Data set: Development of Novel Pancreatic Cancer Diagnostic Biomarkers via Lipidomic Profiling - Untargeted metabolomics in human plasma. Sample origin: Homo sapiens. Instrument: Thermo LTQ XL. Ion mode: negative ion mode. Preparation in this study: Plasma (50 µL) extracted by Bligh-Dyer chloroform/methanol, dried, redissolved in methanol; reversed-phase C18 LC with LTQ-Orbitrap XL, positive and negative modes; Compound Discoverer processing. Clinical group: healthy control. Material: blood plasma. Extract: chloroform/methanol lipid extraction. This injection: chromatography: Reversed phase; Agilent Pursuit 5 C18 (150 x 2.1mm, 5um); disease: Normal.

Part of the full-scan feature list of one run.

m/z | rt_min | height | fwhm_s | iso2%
91.0 | 0.20 | 1.9e5 | 9 | -
306.9 | 0.20 | 4.7e4 | 5 | -
306.9 | 0.40 | 3.5e4 | 5 | -
306.9 | 0.64 | 3.6e4 | 6 | -
91.0 | 0.73 | 2.4e5 | 6 | -
187.1 | 0.73 | 4.8e4 | 6 | -
187.1 | 1.01 | 5.0e4 | 37 | -
250.1 | 1.01 | 5.0e4 | 49 | -
145.1 | 1.29 | 3.1e4 | 6 | -
201.1 | 1.33 | 3.5e4 | 3 | -
91.0 | 1.35 | 1.2e5 | 7 | -
160.8 | 1.41 | 7.4e5 | 4 | -
162.8 | 1.41 | 7.0e5 | 4 | -
154.9 | 1.41 | 3.4e5 | 3 | -
197.8 | 1.41 | 3.0e5 | 4 | -
195.8 | 1.41 | 2.3e5 | 4 | -
164.8 | 1.41 | 2.3e5 | 4 | -
199.8 | 1.41 | 1.4e5 | 4 | -
154.9 | 1.42 | 3.9e5 | 7 | -
156.9 | 1.42 | 2.7e5 | 3 | -
146.9 | 1.42 | 2.5e5 | 3 | -
144.9 | 1.42 | 2.4e5 | 3 | -
204.8 | 1.42 | 1.3e5 | 2 | -
138.9 | 1.42 | 1.1e5 | 2 | -
262.8 | 1.42 | 9.2e4 | 2 | -
150.9 | 1.46 | 9.1e5 | 6 | -
152.9 | 1.46 | 8.2e5 | 6 | -
268.8 | 1.46 | 6.9e5 | 5 | -
266.8 | 1.46 | 4.6e5 | 4 | -
212.8 | 1.46 | 2.7e5 | 4 | -
215.0 | 1.47 | 2.1e6 | 9 | -
94.9 | 1.47 | 8.8e5 | 8 | -
92.9 | 1.47 | 7.8e5 | 9 | -
217.0 | 1.47 | 6.4e5 | 9 | -
210.8 | 1.47 | 5.2e5 | 6 | -
270.8 | 1.47 | 4.3e5 | 5 | -
208.8 | 1.47 | 4.2e5 | 6 | -
269.1 | 1.50 | 2.7e5 | 5 | -
241.0 | 1.53 | 7.3e5 | 7 | -
160.9 | 1.53 | 3.1e5 | 10 | -
220.9 | 1.53 | 2.6e5 | 7 | -
218.9 | 1.53 | 2.6e5 | 7 | -
278.8 | 1.53 | 2.0e5 | 6 | -
103.0 | 1.58 | 1.3e6 | 14 | -
105.0 | 1.58 | 4.4e5 | 15 | -
170.9 | 1.58 | 4.2e5 | 12 | -
228.9 | 1.58 | 3.2e5 | 10 | -
296.9 | 1.58 | 2.1e5 | 8 | -
230.9 | 1.58 | 2.1e5 | 7 | -
238.9 | 1.59 | 5.5e5 | 10 | -
306.9 | 1.60 | 3.0e5 | 8 | -
113.0 | 1.63 | 3.0e6 | 10 | -
179.1 | 1.63 | 7.4e5 | 13 | -
225.1 | 1.63 | 5.9e5 | 13 | -
316.9 | 1.63 | 2.5e5 | 6 | -
181.0 | 1.65 | 6.4e5 | 8 | -
249.0 | 1.65 | 6.1e5 | 8 | -
129.0 | 1.68 | 2.0e5 | 7 | -
157.0 | 1.69 | 7.4e5 | 9 | -
269.0 | 1.69 | 2.1e5 | 14 | -
147.0 | 1.72 | 5.9e5 | 6 | -
89.0 | 1.72 | 3.1e5 | 13 | -
201.0 | 1.72 | 2.1e5 | 3 | -
149.0 | 1.72 | 2.0e5 | 4 | -
103.0 | 1.73 | 1.8e5 | 8 | -
167.0 | 1.75 | 2.3e5 | 9 | -
187.0 | 1.75 | 1.3e5 | 2 | -
94.9 | 1.77 | 3.9e5 | 19 | -
150.9 | 1.78 | 2.6e5 | 19 | -
210.8 | 1.78 | 1.6e5 | 11 | -
208.8 | 1.78 | 1.2e5 | 6 | -
152.9 | 1.80 | 2.5e5 | 19 | -
367.2 | 1.82 | 3.2e5 | 4 | -
129.1 | 1.82 | 2.8e5 | 7 | -
197.8 | 1.86 | 2.6e5 | 28 | -
195.8 | 1.86 | 2.1e5 | 27 | -
199.8 | 1.86 | 1.2e5 | 22 | -
171.1 | 1.87 | 2.2e5 | 7 | -
162.8 | 1.90 | 5.3e5 | 29 | -
160.8 | 1.91 | 5.3e5 | 29 | -
164.8 | 1.91 | 1.7e5 | 25 | -
336.2 | 1.93 | 1.3e5 | 4 | -
138.0 | 1.99 | 1.4e5 | 6 | -
255.8 | 2.06 | 1.2e5 | 17 | -
257.8 | 2.06 | 1.1e5 | 17 | -
219.8 | 2.07 | 1.3e5 | 25 | -
242.2 | 2.13 | 6.8e5 | 9 | -
278.2 | 2.13 | 1.7e5 | 6 | -
420.2 | 2.36 | 5.2e6 | 12 | 3
374.2 | 2.36 | 7.2e5 | 13 | -
410.2 | 2.37 | 2.6e6 | 16 | -
412.2 | 2.37 | 8.4e5 | 16 | -
91.0 | 2.37 | 3.0e5 | 14 | -
437.2 | 2.37 | 1.7e5 | 10 | -
105.0 | 2.37 | 1.1e5 | 78 | -
164.9 | 2.48 | 1.6e5 | 74 | -
219.8 | 2.48 | 1.4e5 | 10 | -
221.8 | 2.48 | 1.0e5 | 6 | -
257.8 | 2.49 | 1.2e5 | 9 | -
255.8 | 2.49 | 1.2e5 | 10 | -
